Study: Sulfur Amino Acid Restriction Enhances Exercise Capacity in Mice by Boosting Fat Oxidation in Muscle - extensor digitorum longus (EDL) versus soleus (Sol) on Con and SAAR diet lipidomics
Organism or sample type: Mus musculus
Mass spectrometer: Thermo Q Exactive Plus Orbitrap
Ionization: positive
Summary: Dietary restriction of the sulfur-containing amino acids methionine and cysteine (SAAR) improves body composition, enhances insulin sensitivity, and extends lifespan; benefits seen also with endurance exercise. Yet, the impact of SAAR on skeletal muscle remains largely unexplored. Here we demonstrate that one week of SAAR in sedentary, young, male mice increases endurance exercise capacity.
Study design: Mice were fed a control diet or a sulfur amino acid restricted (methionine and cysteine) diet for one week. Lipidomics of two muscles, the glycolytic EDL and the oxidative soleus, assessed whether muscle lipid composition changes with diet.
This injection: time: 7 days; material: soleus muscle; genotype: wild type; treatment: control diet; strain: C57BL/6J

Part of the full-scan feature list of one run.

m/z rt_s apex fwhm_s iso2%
556.493 893 6.4e5 12 -
772.584 893 5.5e5 11 -
816.539 893 4.0e5 15 -
495.403 894 8.2e5 10 -
840.626 894 6.8e5 12 -
797.650 894 4.9e5 11 -
792.836 894 4.5e5 6 -
465.466 894 4.3e5 25 -
610.183 895 1.9e6 10 29
796.563 895 1.8e6 12 -
909.668 895 7.0e5 12 27
652.513 895 3.9e5 22 -
822.626 895 3.6e5 12 -
580.602 895 3.4e5 14 -
893.673 895 3.0e5 12 -
793.263 897 9.8e5 8 -
624.416 897 7.8e5 10 -
439.250 897 7.2e5 8 -
879.657 897 5.8e5 12 -
625.575 897 5.7e5 14 -
694.495 897 5.1e5 10 -
708.510 897 3.2e5 8 -
762.543 900 2.4e6 14 -
795.605 900 1.6e6 21 -
792.845 900 4.1e5 12 -
475.377 900 3.9e5 11 -
793.254 900 3.4e5 7 -
603.534 900 3.0e5 17 -
814.534 901 2.8e6 21 -
676.527 901 8.1e5 11 -
793.274 901 6.6e5 12 -
627.533 901 6.4e5 11 -
934.733 901 5.7e5 14 -
540.461 902 1.8e6 10 10
778.575 902 7.0e5 14 17
738.542 902 5.1e5 11 -
311.257 902 4.8e5 8 -
732.554 902 4.6e5 15 -
651.509 902 3.8e5 19 -
545.456 902 3.4e5 10 -
